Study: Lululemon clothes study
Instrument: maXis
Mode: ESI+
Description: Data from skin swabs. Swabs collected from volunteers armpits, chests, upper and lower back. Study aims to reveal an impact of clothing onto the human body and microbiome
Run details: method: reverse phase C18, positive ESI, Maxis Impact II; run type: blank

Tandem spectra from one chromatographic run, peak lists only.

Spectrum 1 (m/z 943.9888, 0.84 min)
data = [(240.092,86),(376.170,37),(403.853,173),(414.909,154),(502.837,136),(526.861,179),(670.961,86),(686.025,166),(702.828,74),(734.879,240),(813.436,123),(824.961,80),(910.963,154),(924.562,74),(928.629,80),(941.002,105),(943.988,999)]

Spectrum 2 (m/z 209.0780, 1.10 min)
data = [(119.088,207),(123.123,222),(149.064,185),(153.091,178),(187.093,289),(199.040,289),(209.078,999)]

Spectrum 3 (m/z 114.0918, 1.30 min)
data = [(113.049,159),(113.851,193),(114.091,999),(114.110,142)]

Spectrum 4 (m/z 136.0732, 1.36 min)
data = [(136.073,999)]

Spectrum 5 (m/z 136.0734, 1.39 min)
data = [(101.733,259),(136.072,999)]

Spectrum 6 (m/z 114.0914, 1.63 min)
data = [(113.876,68),(114.031,61),(114.065,177),(114.091,999),(114.113,97)]

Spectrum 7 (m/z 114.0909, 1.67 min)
data = [(113.091,111),(114.090,999),(114.506,47)]

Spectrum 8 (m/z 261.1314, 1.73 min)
data = [(147.111,186),(191.025,209),(197.117,164),(224.165,283),(227.162,194),(251.973,142),(261.133,999)]

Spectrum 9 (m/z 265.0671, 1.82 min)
data = [(100.011,172),(137.057,225),(158.006,119),(173.081,192),(178.983,126),(265.070,999)]

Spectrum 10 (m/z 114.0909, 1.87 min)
data = [(78.988,180),(114.092,999)]

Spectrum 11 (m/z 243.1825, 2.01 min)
data = [(83.084,218),(95.084,270),(96.087,188),(101.027,203),(102.092,999),(103.096,180),(135.085,285),(153.086,180),(175.038,225),(176.038,248),(186.073,143),(192.089,248),(215.023,203),(223.093,45),(235.098,248),(240.926,60),(243.186,826)]

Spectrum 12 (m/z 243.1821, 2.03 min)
data = [(102.091,623),(123.116,225),(130.045,124),(131.094,119),(164.081,119),(165.131,115),(181.046,124),(183.102,206),(184.171,124),(185.039,110),(195.064,105),(197.109,92),(198.128,151),(199.135,151),(207.139,174),(209.119,115),(225.045,142),(225.117,133),(227.082,101),(238.967,82),(241.195,156),(243.185,999)]

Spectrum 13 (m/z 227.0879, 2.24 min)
data = [(94.046,166),(121.107,291),(139.072,191),(153.086,191),(153.108,266),(160.979,200),(166.059,225),(167.065,266),(178.066,183),(180.104,200),(181.086,166),(181.124,175),(191.083,300),(195.059,175),(209.078,142),(209.124,175),(209.156,225),(211.073,166),(225.105,225),(227.087,999)]

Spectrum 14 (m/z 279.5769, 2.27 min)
data = [(98.974,473),(161.059,315),(161.077,254),(179.026,245),(184.076,280),(185.055,237),(185.083,701),(185.123,280),(187.074,324),(187.993,237),(195.037,324),(199.020,263),(201.001,245),(211.055,359),(225.075,272),(250.077,298),(259.064,657),(261.136,263),(263.089,675),(268.068,999),(277.071,543),(277.096,289)]

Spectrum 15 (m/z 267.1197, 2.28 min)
data = [(124.068,235),(165.098,156),(175.086,150),(185.080,180),(191.069,78),(207.205,126),(222.044,114),(225.031,96),(231.172,223),(234.985,66),(251.121,175),(259.057,187),(265.056,144),(267.120,999)]

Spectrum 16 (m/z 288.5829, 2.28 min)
data = [(97.030,228),(108.076,237),(111.113,210),(125.060,307),(143.019,307),(164.084,219),(165.006,237),(170.053,254),(172.037,280),(173.010,219),(185.083,228),(186.083,210),(186.973,210),(191.041,228),(194.087,386),(195.045,315),(258.989,254),(259.060,280),(268.071,596),(269.098,245),(277.079,999),(287.065,254)]

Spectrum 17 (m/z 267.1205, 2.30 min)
data = [(121.065,127),(183.081,205),(183.110,102),(207.099,112),(230.099,146),(230.135,68),(239.106,175),(245.042,93),(249.159,97),(263.024,141),(265.160,83),(267.121,999)]

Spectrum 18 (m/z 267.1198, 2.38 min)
data = [(95.090,39),(99.046,55),(109.064,29),(123.041,73),(147.019,43),(152.050,42),(155.071,43),(169.088,37),(187.082,22),(188.078,46),(190.082,43),(195.073,40),(209.113,42),(211.087,46),(215.061,30),(231.137,36),(234.119,32),(246.010,56),(248.116,30),(249.109,33),(249.148,30),(267.121,999)]

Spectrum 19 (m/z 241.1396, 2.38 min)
data = [(101.061,213),(112.045,234),(121.063,191),(135.076,177),(137.097,269),(140.142,156),(161.123,106),(163.111,191),(165.078,156),(171.098,198),(179.074,184),(194.948,170),(195.134,135),(201.099,198),(205.124,135),(207.142,156),(217.061,163),(223.099,205),(223.138,262),(225.147,248),(239.087,120),(241.142,999)]

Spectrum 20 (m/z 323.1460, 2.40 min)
data = [(102.089,215),(111.065,201),(123.085,154),(125.059,154),(171.062,148),(209.068,194),(230.846,141),(251.023,141),(260.058,148),(261.061,141),(261.093,141),(261.144,141),(272.175,168),(275.054,208),(277.039,154),(277.105,161),(291.081,235),(291.697,208),(299.127,161),(300.086,168),(305.130,188),(323.148,999)]

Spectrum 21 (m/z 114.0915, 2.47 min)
data = [(95.088,154),(114.092,999)]

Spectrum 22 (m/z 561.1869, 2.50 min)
data = [(222.044,318),(232.006,254),(240.046,236),(265.141,254),(281.106,218),(281.131,345),(283.131,218),(291.123,263),(307.108,291),(341.136,309),(357.184,218),(376.108,245),(399.113,236),(399.200,300),(400.140,218),(401.064,227),(477.718,227),(516.513,218),(545.090,281),(558.389,227),(559.307,291),(561.193,999)]

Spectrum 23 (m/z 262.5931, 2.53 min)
data = [(86.062,241),(91.054,275),(95.051,250),(123.081,275),(157.131,225),(158.994,275),(161.052,341),(170.118,283),(175.075,258),(180.038,216),(188.056,266),(197.072,308),(201.090,283),(206.077,258),(209.159,225),(212.069,266),(235.128,216),(237.041,350),(239.047,241),(245.158,250),(251.090,999),(255.015,241)]

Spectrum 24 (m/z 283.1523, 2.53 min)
data = [(121.056,95),(125.066,83),(127.040,86),(155.103,77),(163.075,98),(165.001,71),(167.079,95),(173.135,86),(192.998,134),(199.135,62),(202.107,95),(207.148,131),(211.079,74),(212.069,92),(214.046,155),(236.033,65),(245.042,71),(251.090,113),(265.143,324),(266.156,80),(281.149,116),(283.149,999)]

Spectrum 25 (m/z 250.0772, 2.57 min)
data = [(97.015,366),(107.052,475),(110.975,188),(115.037,218),(152.983,208),(153.009,237),(158.990,307),(179.013,228),(184.068,218),(187.055,336),(193.070,386),(201.003,178),(203.035,267),(205.002,208),(206.057,188),(217.148,475),(231.015,208),(232.021,178),(233.053,247),(237.028,178),(241.074,208),(250.078,999)]

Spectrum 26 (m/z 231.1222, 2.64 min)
data = [(83.086,666),(98.974,143),(111.082,380),(115.112,587),(141.094,333),(149.096,380),(157.084,793),(167.020,571),(167.111,428),(169.090,555),(175.100,729),(177.099,428),(188.066,460),(195.095,333),(196.106,380),(207.971,365),(212.121,333),(213.047,412),(213.088,396),(213.114,999),(214.113,396),(228.997,428)]

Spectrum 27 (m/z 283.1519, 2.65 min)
data = [(95.078,180),(125.037,229),(139.079,173),(143.074,215),(145.065,173),(175.100,166),(182.009,250),(204.083,201),(209.078,160),(212.095,270),(213.047,278),(229.126,194),(239.016,215),(241.139,173),(247.132,173),(249.064,222),(251.058,160),(253.160,166),(265.094,160),(265.147,270),(267.131,201),(283.149,999)]

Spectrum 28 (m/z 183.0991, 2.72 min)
data = [(95.067,182),(97.990,254),(100.043,336),(117.036,291),(123.076,191),(126.047,254),(126.831,109),(139.006,254),(141.961,263),(143.107,281),(149.078,218),(155.073,263),(157.121,254),(159.966,227),(161.854,54),(165.090,200),(170.055,281),(183.098,999)]

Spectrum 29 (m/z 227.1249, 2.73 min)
data = [(95.049,44),(115.076,41),(127.103,44),(131.973,44),(140.992,39),(163.108,61),(163.133,58),(182.060,66),(185.058,49),(191.107,53),(192.144,43),(209.155,138),(227.125,999)]

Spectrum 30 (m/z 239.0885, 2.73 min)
data = [(81.074,75),(127.024,33),(159.071,55),(177.123,50),(181.089,57),(190.082,46),(191.066,55),(200.097,61),(208.106,55),(211.078,59),(217.013,59),(217.107,77),(220.106,103),(221.166,42),(222.127,57),(223.128,75),(239.088,999)]

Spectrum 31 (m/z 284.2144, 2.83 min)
data = [(95.049,637),(107.078,568),(111.080,431),(113.092,534),(133.085,448),(149.093,431),(159.122,482),(172.136,534),(187.113,551),(205.103,500),(223.072,517),(225.120,534),(226.110,431),(237.102,465),(245.005,517),(247.063,482),(256.167,637),(265.127,826),(265.152,448),(266.075,534),(273.098,465),(284.213,999)]

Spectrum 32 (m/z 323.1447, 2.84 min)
data = [(98.978,283),(115.076,186),(137.022,177),(137.095,619),(153.098,248),(199.028,212),(249.168,212),(258.970,221),(259.050,248),(284.087,177),(285.014,221),(289.137,221),(302.083,310),(304.059,133),(305.137,336),(307.122,318),(310.057,345),(321.129,327),(323.146,999)]

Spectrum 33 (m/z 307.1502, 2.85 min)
data = [(117.095,232),(133.097,232),(153.098,259),(157.038,366),(181.049,196),(183.045,294),(188.083,187),(205.123,223),(208.049,285),(211.139,303),(215.075,196),(225.129,196),(236.887,223),(240.138,285),(249.143,232),(251.152,196),(260.147,268),(275.080,303),(277.115,259),(289.161,178),(305.133,187),(307.151,999)]

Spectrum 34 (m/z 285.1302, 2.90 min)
data = [(126.097,95),(149.091,97),(151.050,70),(164.150,67),(171.101,78),(173.112,100),(177.075,72),(189.100,81),(195.103,75),(201.000,75),(207.147,92),(219.139,75),(225.114,70),(226.898,70),(241.099,67),(245.039,70),(250.080,70),(251.070,86),(255.056,83),(261.092,72),(267.181,72),(285.130,999)]

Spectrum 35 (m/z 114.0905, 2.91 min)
data = [(114.092,999)]

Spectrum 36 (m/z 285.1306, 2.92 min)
data = [(96.099,209),(97.064,188),(123.136,225),(133.069,105),(156.017,225),(160.133,115),(170.110,110),(178.010,183),(205.092,162),(211.090,115),(212.110,136),(214.130,115),(251.130,99),(252.128,131),(262.123,141),(264.149,188),(267.089,94),(267.145,99),(267.167,99),(267.213,110),(269.146,94),(285.129,999)]

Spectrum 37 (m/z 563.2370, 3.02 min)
data = [(209.026,248),(209.052,176),(214.087,194),(227.061,291),(235.052,188),(245.030,164),(245.070,533),(246.070,176),(263.082,272),(281.092,242),(286.162,224),(295.159,176),(301.095,696),(305.137,357),(319.107,660),(320.111,442),(333.732,182),(349.991,230),(526.349,224),(537.173,188),(561.254,200),(563.236,999)]

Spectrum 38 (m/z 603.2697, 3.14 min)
data = [(151.028,428),(167.105,428),(255.030,414),(255.089,428),(267.162,428),(284.074,485),(305.133,999),(307.150,557),(319.109,414),(343.151,585),(368.664,428),(417.196,514),(431.100,428),(439.137,457),(440.082,471),(441.150,542),(442.169,500),(470.991,457),(506.712,457),(519.668,428),(520.286,485),(601.208,471)]

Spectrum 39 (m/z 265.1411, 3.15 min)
data = [(96.042,181),(111.080,174),(119.086,217),(125.092,195),(127.074,217),(145.067,181),(147.021,145),(171.124,195),(185.120,195),(197.011,246),(201.116,224),(207.109,253),(209.120,268),(217.078,188),(221.214,195),(229.051,159),(229.139,224),(231.128,181),(240.070,152),(249.114,319),(249.153,181),(265.141,999)]

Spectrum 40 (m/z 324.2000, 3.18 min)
data = [(84.038,50),(90.067,87),(99.041,43),(113.034,62),(113.060,999),(114.066,60),(165.090,62),(167.104,43),(178.084,45),(209.118,43),(223.134,42),(225.078,50),(263.162,43),(267.164,45),(295.169,62),(307.084,43),(307.129,52),(307.175,247),(307.211,67),(308.180,135),(309.185,50),(324.200,112)]

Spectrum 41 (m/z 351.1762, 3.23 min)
data = [(108.061,137),(112.850,137),(116.114,147),(123.109,147),(145.048,158),(149.098,142),(181.059,131),(194.125,158),(206.063,163),(209.110,131),(241.161,126),(247.072,184),(259.091,195),(263.156,184),(267.092,168),(270.115,152),(285.108,184),(306.208,158),(334.172,131),(335.221,142),(349.199,252),(351.175,999)]

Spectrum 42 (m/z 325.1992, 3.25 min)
data = [(113.061,243),(125.061,230),(127.074,189),(131.085,378),(132.108,196),(137.096,182),(157.101,196),(163.079,182),(179.087,182),(181.040,175),(201.014,175),(209.148,317),(212.127,236),(221.163,196),(224.078,209),(232.115,203),(307.223,175),(308.996,189),(309.210,209),(323.144,230),(323.184,209),(325.200,999)]

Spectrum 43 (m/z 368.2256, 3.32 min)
data = [(89.062,440),(99.077,344),(105.070,258),(113.060,999),(114.065,634),(133.088,290),(138.103,419),(149.096,387),(181.049,354),(193.086,258),(195.092,258),(211.131,269),(223.126,258),(234.070,311),(235.131,279),(251.126,676),(291.156,483),(321.205,269),(349.203,483),(351.120,269),(351.203,698),(352.205,258)]

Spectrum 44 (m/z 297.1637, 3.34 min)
data = [(98.098,999),(107.086,717),(113.057,586),(115.093,717),(119.088,586),(127.071,630),(133.088,782),(139.081,673),(141.092,630),(161.059,565),(198.967,760),(205.046,543),(211.073,565),(217.040,586),(219.078,652),(220.143,543),(223.078,673),(247.119,738),(269.042,630),(279.174,717),(281.161,673),(295.200,565)]

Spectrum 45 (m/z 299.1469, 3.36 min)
data = [(86.064,184),(91.052,206),(101.059,228),(123.043,206),(133.101,206),(144.114,228),(145.108,213),(195.098,264),(196.078,228),(210.064,184),(219.136,213),(235.134,206),(247.131,272),(253.113,264),(263.164,206),(265.130,191),(265.166,198),(281.131,191),(283.151,228),(284.171,213),(285.111,235),(299.146,999)]

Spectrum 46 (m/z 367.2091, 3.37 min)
data = [(99.101,89),(110.973,127),(112.085,89),(193.061,101),(195.106,108),(201.124,92),(204.069,95),(216.067,92),(237.123,108),(251.124,238),(251.212,130),(252.132,101),(265.138,92),(267.871,95),(291.169,136),(293.085,101),(307.150,143),(309.168,238),(348.167,140),(349.203,101),(365.193,228),(367.208,999)]

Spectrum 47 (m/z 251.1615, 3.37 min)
data = [(98.974,319),(106.036,224),(107.084,207),(129.988,233),(139.076,138),(163.103,112),(174.162,172),(181.070,215),(188.039,276),(195.109,190),(201.053,198),(205.126,181),(215.143,155),(225.123,155),(227.033,155),(234.899,215),(240.067,121),(241.077,181),(251.165,999)]

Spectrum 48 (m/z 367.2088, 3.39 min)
data = [(97.062,171),(99.045,171),(107.051,164),(113.059,196),(121.063,177),(153.083,177),(162.105,183),(189.122,240),(191.116,202),(207.103,215),(249.083,164),(251.125,379),(252.129,164),(309.176,247),(315.039,190),(319.114,202),(331.237,177),(335.159,164),(350.218,247),(359.076,190),(365.190,525),(367.210,999)]

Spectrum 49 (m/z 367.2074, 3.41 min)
data = [(141.056,144),(147.077,138),(153.092,155),(176.118,144),(181.124,138),(189.100,138),(196.031,149),(234.125,138),(236.085,138),(249.146,166),(251.124,414),(291.159,160),(293.171,177),(307.150,149),(309.168,144),(324.164,188),(333.215,149),(335.177,144),(340.187,171),(349.204,248),(365.151,155),(367.204,999)]

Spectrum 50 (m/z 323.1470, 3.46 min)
data = [(99.043,63),(139.065,54),(149.098,50),(169.083,50),(175.152,54),(182.101,48),(205.129,69),(206.086,69),(209.072,48),(213.114,44),(221.158,50),(241.099,54),(245.148,65),(251.127,52),(261.144,48),(266.156,48),(275.109,71),(288.149,50),(307.157,88),(321.055,50),(321.160,119),(323.148,999)]

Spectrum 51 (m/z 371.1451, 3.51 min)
data = [(124.057,205),(165.059,228),(167.146,197),(175.038,236),(175.078,268),(185.080,220),(187.974,244),(200.100,244),(217.066,252),(225.075,212),(228.163,299),(231.139,385),(237.111,268),(240.101,440),(243.017,268),(253.088,291),(267.102,307),(334.179,268),(337.204,425),(352.222,236),(369.211,205),(371.146,999)]

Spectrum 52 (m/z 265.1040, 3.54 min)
data = [(99.043,864),(123.043,378),(139.102,513),(147.050,540),(149.098,432),(153.066,378),(161.130,864),(164.811,162),(185.080,567),(189.105,540),(193.059,540),(194.125,945),(201.079,891),(217.060,459),(219.136,432),(223.134,540),(235.052,999),(245.064,540),(247.082,810),(247.144,675),(262.881,162)]

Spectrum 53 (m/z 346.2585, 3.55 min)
data = [(113.062,192),(121.098,225),(139.109,199),(143.124,225),(153.093,212),(155.108,245),(160.136,185),(163.065,232),(165.088,271),(166.087,185),(175.036,212),(179.063,258),(192.100,192),(231.136,324),(274.159,238),(279.108,185),(289.147,192),(293.212,192),(297.126,258),(309.143,212),(312.190,192),(346.256,999)]

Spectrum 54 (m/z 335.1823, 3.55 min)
data = [(107.074,283),(110.106,228),(113.062,236),(142.092,291),(175.099,220),(199.093,181),(202.091,205),(208.109,244),(217.119,205),(221.093,205),(225.246,212),(230.105,205),(239.115,173),(240.123,299),(248.110,268),(263.926,370),(271.081,260),(280.233,181),(291.166,228),(317.181,173),(333.164,181),(335.181,999)]

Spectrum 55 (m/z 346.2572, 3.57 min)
data = [(95.053,188),(95.084,470),(125.099,282),(137.101,203),(155.108,261),(161.032,275),(161.138,195),(173.117,579),(194.087,188),(196.137,239),(197.075,195),(211.131,188),(211.174,210),(231.121,253),(232.121,326),(258.089,253),(283.160,239),(293.215,521),(294.212,232),(300.230,224),(313.236,239),(346.260,999)]

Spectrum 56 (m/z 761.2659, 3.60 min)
data = [(123.041,191),(155.071,179),(180.115,208),(181.049,999),(182.049,179),(194.090,231),(236.100,185),(251.102,173),(265.104,352),(330.109,191),(343.184,185),(349.173,312),(349.203,219),(351.229,191),(385.169,191),(397.213,179),(401.155,283),(407.234,173),(419.159,219),(432.184,179),(449.209,179),(469.203,237)]

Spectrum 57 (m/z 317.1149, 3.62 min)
data = [(85.031,307),(87.046,260),(107.048,637),(134.078,244),(140.022,283),(146.021,283),(158.994,252),(162.039,338),(173.010,244),(176.033,268),(185.036,385),(194.049,260),(202.165,291),(231.019,244),(245.142,275),(256.084,268),(260.099,252),(267.097,291),(291.040,378),(309.051,378),(315.179,291),(317.116,999)]

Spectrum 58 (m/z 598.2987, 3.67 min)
data = [(125.066,290),(151.036,244),(184.073,930),(185.076,267),(233.057,259),(243.138,343),(255.129,259),(259.146,236),(296.111,236),(321.223,267),(339.134,236),(340.125,252),(343.173,229),(349.179,267),(351.174,229),(359.261,236),(381.157,244),(383.101,305),(404.109,259),(453.704,305),(596.346,320),(598.300,999)]

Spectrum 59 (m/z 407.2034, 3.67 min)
data = [(131.087,188),(137.064,243),(147.058,155),(155.108,160),(163.075,160),(184.071,182),(195.090,155),(203.072,166),(207.136,215),(223.060,171),(228.109,177),(249.105,155),(251.126,386),(252.034,210),(252.127,221),(325.190,166),(351.124,182),(371.207,193),(391.140,160),(405.228,204),(405.278,254),(407.205,999)]

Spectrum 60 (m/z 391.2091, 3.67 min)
data = [(101.059,230),(128.061,196),(154.090,265),(155.100,196),(163.110,342),(167.102,238),(171.103,259),(175.073,210),(190.062,196),(199.071,335),(208.072,203),(227.123,196),(245.157,203),(247.079,238),(291.111,245),(332.147,259),(359.197,203),(371.152,196),(373.192,203),(383.131,321),(389.195,251),(391.211,999)]

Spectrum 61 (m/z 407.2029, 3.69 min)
data = [(163.075,172),(196.084,172),(215.254,202),(245.120,190),(248.138,184),(251.129,238),(252.134,166),(260.099,178),(277.115,238),(279.161,196),(284.080,178),(293.130,214),(294.136,172),(297.115,208),(309.129,166),(341.161,172),(345.193,178),(372.083,256),(373.207,232),(405.163,339),(405.227,268),(407.202,999)]

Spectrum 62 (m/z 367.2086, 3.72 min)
data = [(95.049,163),(135.085,222),(151.113,274),(195.095,185),(197.114,237),(225.144,178),(242.108,333),(247.113,200),(255.084,192),(267.125,244),(267.151,400),(275.136,340),(278.276,185),(284.134,178),(287.095,207),(289.181,200),(353.104,178),(354.119,192),(365.129,311),(365.188,303),(365.232,222),(367.208,999)]

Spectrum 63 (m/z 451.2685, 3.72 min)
data = [(93.070,610),(123.081,508),(125.061,491),(141.096,559),(161.102,576),(181.054,627),(181.121,474),(189.088,542),(204.946,508),(205.086,474),(223.093,525),(235.137,576),(245.136,508),(257.149,559),(299.109,474),(335.192,610),(336.202,712),(341.084,610),(413.235,508),(434.256,508),(449.227,999),(449.253,728)]
